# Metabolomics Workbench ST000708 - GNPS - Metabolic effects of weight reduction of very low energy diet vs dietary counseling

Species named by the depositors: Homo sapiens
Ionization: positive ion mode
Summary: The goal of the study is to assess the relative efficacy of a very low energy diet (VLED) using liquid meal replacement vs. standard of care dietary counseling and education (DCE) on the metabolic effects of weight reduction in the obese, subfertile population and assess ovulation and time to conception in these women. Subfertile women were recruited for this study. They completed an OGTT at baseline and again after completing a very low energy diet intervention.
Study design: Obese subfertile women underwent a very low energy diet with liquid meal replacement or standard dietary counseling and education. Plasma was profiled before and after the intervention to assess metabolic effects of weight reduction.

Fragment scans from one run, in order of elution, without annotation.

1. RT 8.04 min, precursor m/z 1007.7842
413.2650 (631), 617.5096 (999), 947.7385 (21), 1007.7824 (876)

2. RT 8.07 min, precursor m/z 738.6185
439.3322 (59), 465.3578 (374), 467.3704 (173), 479.3716 (67), 493.3900 (153), 523.4715 (39), 549.4941 (174), 577.5222 (59), 721.5623 (53), 738.6246 (999)

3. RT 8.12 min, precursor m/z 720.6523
100.1125 (186), 319.1995 (27), 320.1956 (18), 321.2099 (59), 322.2115 (32), 579.5342 (125), 603.5790 (45), 605.5381 (30), 660.4933 (134), 720.6464 (999)

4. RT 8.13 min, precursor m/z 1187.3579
59.0631 (64), 837.6751 (19), 837.7019 (131), 838.6885 (157), 846.6328 (38), 876.2112 (58), 876.6981 (160), 877.1620 (192), 1109.5532 (43), 1187.3524 (999)

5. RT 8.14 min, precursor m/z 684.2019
147.0648 (19), 207.0320 (32), 221.0833 (49), 266.9985 (25), 281.0518 (32), 341.0170 (193), 355.0684 (131), 400.9857 (24), 429.0885 (295), 684.2019 (999)

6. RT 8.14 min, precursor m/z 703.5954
59.0619 (263), 59.0756 (41), 184.0743 (93), 307.2581 (56), 616.1926 (105), 686.3565 (28), 686.3842 (55), 703.5972 (999)

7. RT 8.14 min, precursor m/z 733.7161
88.1132 (373), 184.0763 (41), 262.2651 (22), 616.1722 (107), 628.5988 (75), 628.6241 (17), 646.6147 (51), 733.7160 (999)

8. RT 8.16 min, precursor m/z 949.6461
219.1744 (255), 255.1361 (81), 311.2029 (107), 820.4959 (120), 837.6901 (96), 876.5544 (195), 876.5927 (51), 889.6173 (255), 932.6104 (128), 949.6491 (999)

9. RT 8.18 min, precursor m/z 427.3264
149.0236 (32), 162.9445 (111), 185.1104 (65), 222.0201 (65), 264.2688 (57), 308.2186 (15), 344.9751 (16), 418.3188 (256), 427.3251 (999)

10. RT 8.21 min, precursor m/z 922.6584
467.3792 (22), 505.3739 (32), 577.5164 (54), 631.4921 (30), 654.6075 (65), 778.6067 (159), 837.6833 (673), 862.5615 (20), 887.7410 (81), 922.6607 (999)

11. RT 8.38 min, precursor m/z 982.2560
266.9979 (19), 281.0506 (37), 297.0824 (16), 341.0175 (35), 355.0699 (121), 371.1018 (134), 429.0901 (79), 445.1193 (97), 503.1057 (18), 982.2569 (999)

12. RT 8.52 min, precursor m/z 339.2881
84.0838 (24), 98.9758 (148), 109.1004 (45), 114.9582 (74), 121.1067 (76), 135.1190 (40), 158.9965 (104), 256.9639 (69), 265.2540 (28), 339.2876 (999)

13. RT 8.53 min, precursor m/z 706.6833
59.0619 (84), 184.0719 (27), 409.3377 (71), 463.3905 (43), 489.3712 (89), 519.4369 (103), 630.6162 (25), 648.6326 (58), 689.5828 (119), 706.6805 (999)

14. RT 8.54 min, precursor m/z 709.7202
88.1123 (204), 88.1242 (28), 264.2687 (24), 589.5101 (46), 604.5911 (141), 619.5114 (93), 627.5295 (191), 650.1295 (22), 674.5492 (29), 709.7164 (999)

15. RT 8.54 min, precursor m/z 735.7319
88.1133 (242), 184.0964 (9), 264.2515 (10), 264.2676 (10), 307.2591 (7), 630.5798 (9), 630.6068 (154), 648.6306 (16), 648.6629 (32), 735.7296 (999)

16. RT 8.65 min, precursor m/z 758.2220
147.0649 (17), 207.0320 (15), 221.0836 (33), 281.0509 (164), 341.0179 (74), 355.0697 (49), 415.0364 (52), 429.0884 (85), 503.1075 (122), 758.2204 (999)

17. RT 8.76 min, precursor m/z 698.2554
207.0314 (148), 221.0823 (297), 281.0487 (95), 295.1053 (180), 369.1200 (231), 521.1393 (130), 594.1732 (220), 638.1563 (999), 656.1752 (100), 698.2573 (744)

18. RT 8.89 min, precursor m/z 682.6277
265.2525 (32), 383.3142 (703), 409.3315 (999), 411.3462 (52), 437.3626 (40), 465.3962 (24), 521.4559 (24), 549.4877 (102), 577.5184 (944), 664.6589 (23)

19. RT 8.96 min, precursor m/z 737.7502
88.1124 (263), 179.0000 (13), 264.2679 (25), 431.2862 (15), 432.2777 (12), 632.6313 (178), 650.6481 (64), 684.5524 (15), 702.5787 (58), 737.7466 (999)

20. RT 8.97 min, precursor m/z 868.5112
263.2310 (22), 599.5029 (999), 833.4645 (42), 851.4860 (368), 851.5225 (91), 868.5174 (62)

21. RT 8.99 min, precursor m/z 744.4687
263.2383 (32), 272.9224 (170), 310.3151 (32), 337.2719 (43), 591.1743 (61), 599.5023 (999), 600.5035 (76), 603.5318 (120), 609.1922 (89), 744.4661 (943)

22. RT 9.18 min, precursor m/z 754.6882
88.0768 (20), 88.1133 (260), 481.3820 (122), 523.4757 (206), 551.5013 (157), 577.5261 (93), 613.5673 (42), 719.6012 (106), 736.7116 (35), 754.6865 (999)

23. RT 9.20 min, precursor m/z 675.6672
360.3520 (898), 640.6284 (999), 658.6376 (45), 675.6655 (319)

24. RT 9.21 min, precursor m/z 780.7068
88.1124 (498), 223.0442 (93), 475.3365 (156), 521.4614 (97), 549.4890 (610), 577.5140 (144), 577.5350 (96), 727.6113 (180), 745.6188 (999), 763.6342 (185)

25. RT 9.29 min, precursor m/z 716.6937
59.0625 (245), 88.1108 (7), 543.4293 (10), 601.5046 (16), 601.5328 (25), 699.4866 (6), 714.4299 (45), 716.6918 (999)

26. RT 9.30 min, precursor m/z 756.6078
100.1109 (8), 184.0703 (9), 337.2423 (190), 397.2896 (31), 416.3169 (9), 636.5442 (8), 696.5870 (360), 756.6050 (999)

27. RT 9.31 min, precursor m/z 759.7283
100.1131 (412), 101.1166 (196), 102.0900 (222), 102.1284 (322), 184.0732 (999), 185.0779 (208), 337.2406 (532), 338.2426 (167), 640.6321 (512), 696.5981 (639)

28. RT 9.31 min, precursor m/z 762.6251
463.3769 (209), 465.3920 (613), 491.4102 (401), 519.4382 (385), 545.4554 (387), 547.4738 (184), 573.4858 (251), 575.5038 (119), 601.5179 (149), 680.6204 (999)

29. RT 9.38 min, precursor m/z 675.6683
360.3527 (140), 616.1794 (37), 640.6290 (999), 675.6663 (106)

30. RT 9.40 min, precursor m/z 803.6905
301.1381 (21), 413.2656 (999), 743.6228 (49)

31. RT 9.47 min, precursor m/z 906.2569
221.0849 (32), 266.9986 (19), 281.0478 (39), 341.0129 (40), 355.0674 (105), 415.0368 (14), 429.0870 (129), 429.1161 (15), 897.7588 (22), 906.2588 (999)

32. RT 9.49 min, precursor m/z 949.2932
59.0603 (68), 793.6196 (13), 889.4703 (55), 889.5671 (55), 891.6542 (14), 903.7444 (14), 949.2879 (999)

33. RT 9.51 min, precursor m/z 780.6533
59.0615 (126), 223.0453 (85), 237.0421 (62), 475.3280 (226), 493.3403 (66), 597.4896 (95), 721.4733 (123), 727.6143 (102), 745.6224 (999), 763.6281 (72)

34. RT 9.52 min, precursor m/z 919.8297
600.5032 (28), 601.5179 (227), 602.5233 (413), 603.5370 (92), 604.5363 (211), 637.4801 (41), 859.6086 (36), 866.7619 (71), 884.7789 (999), 902.7723 (45)

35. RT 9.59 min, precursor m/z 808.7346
88.1127 (419), 523.4673 (89), 549.4943 (100), 551.5034 (273), 552.5457 (65), 577.5211 (999), 605.5504 (99), 749.5229 (68), 773.6590 (77), 791.6705 (72)

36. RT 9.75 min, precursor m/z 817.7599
518.4273 (580), 519.4407 (587), 520.4443 (999), 521.4562 (453), 522.4584 (805), 546.4592 (372), 574.4911 (427), 600.5066 (902), 602.5229 (539), 800.6835 (894)

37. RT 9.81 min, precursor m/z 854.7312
533.4570 (62), 535.4705 (35), 557.4560 (35), 559.4751 (33), 587.5045 (25), 597.4868 (41), 599.5026 (105), 772.6499 (262), 837.6967 (59), 854.7237 (999)

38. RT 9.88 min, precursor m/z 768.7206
468.4099 (600), 469.4150 (389), 493.4251 (351), 494.4276 (866), 495.4315 (999), 522.4575 (396), 523.4615 (641), 550.4940 (383), 551.4949 (621), 579.5271 (552)

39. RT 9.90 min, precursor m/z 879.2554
102.1249 (29), 355.0652 (103), 356.0702 (30), 371.0939 (35), 429.0848 (43), 445.1134 (34), 597.4713 (39), 797.6624 (999), 797.9188 (26), 873.7104 (41)

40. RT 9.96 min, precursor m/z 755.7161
481.4244 (567), 482.4276 (999), 495.4332 (369), 496.4465 (799), 509.4531 (291), 510.4622 (838), 524.4730 (194), 537.4877 (235), 538.4882 (856), 552.5070 (319)

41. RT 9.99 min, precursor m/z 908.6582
562.4980 (72), 599.5116 (184), 611.5048 (45), 648.5001 (41), 653.5346 (41), 823.6790 (999), 826.6796 (156), 850.6970 (785), 893.6502 (48), 908.6610 (895)

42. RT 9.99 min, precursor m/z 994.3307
207.0291 (53), 221.0804 (111), 281.0479 (75), 295.1058 (209), 369.1235 (101), 443.1411 (38), 849.6993 (133), 849.7363 (27), 977.2817 (29), 994.3210 (999)

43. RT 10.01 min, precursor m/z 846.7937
547.4662 (579), 548.4756 (837), 549.4795 (999), 551.4957 (458), 573.4803 (475), 574.4892 (458), 575.4925 (540), 600.5067 (488), 601.5096 (693), 829.7184 (868)

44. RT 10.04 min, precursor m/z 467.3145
107.0931 (30), 197.0799 (421), 217.1940 (43), 231.0954 (33), 237.1142 (72), 273.1535 (36), 357.2080 (41), 435.2935 (60), 449.3002 (84), 467.3193 (999)

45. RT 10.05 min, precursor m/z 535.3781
161.1318 (37), 197.0792 (350), 203.1803 (53), 219.0993 (31), 285.2692 (28), 363.1705 (67), 419.2386 (42), 503.3886 (28), 517.3713 (56), 535.3741 (999)

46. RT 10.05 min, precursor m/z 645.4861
81.0728 (15), 163.1591 (22), 175.1423 (22), 197.0799 (314), 203.1751 (24), 237.1063 (65), 645.4906 (999)

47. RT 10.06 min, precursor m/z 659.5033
197.0766 (258), 641.5164 (40), 659.5042 (999)

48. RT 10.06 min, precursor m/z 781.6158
197.0817 (150), 496.4362 (122), 508.4301 (103), 508.4512 (200), 510.4498 (155), 524.4738 (244), 536.4894 (103), 551.4908 (139), 552.5024 (434), 781.6180 (999)

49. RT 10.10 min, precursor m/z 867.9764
88.1133 (999), 89.1149 (313), 563.7867 (37), 564.7881 (100), 564.8234 (75), 565.8111 (150), 579.5228 (76), 580.5306 (101), 611.8789 (52), 799.6808 (119)

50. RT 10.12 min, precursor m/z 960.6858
549.4918 (54), 875.7155 (494), 901.6757 (78), 902.6970 (68), 902.7163 (190), 902.7516 (113), 925.7539 (64), 943.7908 (65), 943.8381 (35), 960.6763 (999)

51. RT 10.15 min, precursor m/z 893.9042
88.1124 (999), 89.1159 (292), 576.3717 (89), 580.5316 (185), 825.6826 (156), 825.7098 (223), 828.6530 (230), 858.7018 (319), 858.7409 (141), 890.9608 (191)

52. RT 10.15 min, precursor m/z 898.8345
576.5056 (394), 577.5073 (368), 598.4894 (272), 599.4959 (533), 600.5070 (399), 601.5137 (654), 602.5226 (256), 603.5214 (326), 625.5122 (176), 881.7531 (999)

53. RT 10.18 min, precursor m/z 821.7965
521.4567 (284), 522.4603 (460), 523.4721 (546), 524.4755 (849), 547.4724 (588), 548.4757 (999), 550.4912 (366), 575.5037 (424), 576.5068 (859), 604.5385 (236)

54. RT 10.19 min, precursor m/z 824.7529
524.4713 (85), 525.4740 (90), 526.4835 (84), 549.4831 (82), 550.4825 (119), 551.4858 (107), 577.5137 (62), 578.5137 (93), 579.5146 (64), 824.7490 (999)

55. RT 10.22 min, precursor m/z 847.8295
547.4717 (371), 548.4756 (635), 549.4882 (603), 550.4907 (963), 573.4879 (566), 574.4911 (999), 575.5028 (435), 576.5060 (830), 602.5229 (554), 830.7321 (391)

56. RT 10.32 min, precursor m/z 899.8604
576.5074 (152), 599.5032 (598), 600.5066 (968), 601.5186 (640), 602.5212 (999), 603.5354 (225), 604.5380 (431), 626.5223 (192), 864.7523 (138), 882.7631 (955)

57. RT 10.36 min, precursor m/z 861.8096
561.4866 (397), 562.4904 (758), 563.5004 (557), 564.5060 (999), 575.5006 (275), 576.5044 (539), 587.5035 (291), 588.5056 (654), 602.5210 (650), 844.7434 (322)

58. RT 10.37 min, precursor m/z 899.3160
577.5165 (999), 578.5201 (986), 599.5020 (522), 600.5040 (596), 601.5181 (401), 602.5211 (470), 604.5373 (220), 625.5181 (549), 626.5208 (708), 882.7602 (881)

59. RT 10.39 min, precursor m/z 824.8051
523.4681 (251), 524.4745 (585), 525.4777 (596), 549.4865 (256), 550.4897 (832), 551.4940 (999), 552.5056 (214), 553.5081 (242), 578.5204 (438), 579.5244 (584)

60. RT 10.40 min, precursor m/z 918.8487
88.1131 (283), 612.8831 (10), 613.8920 (146), 614.8935 (146), 615.8934 (6), 915.9196 (12), 918.8466 (999)
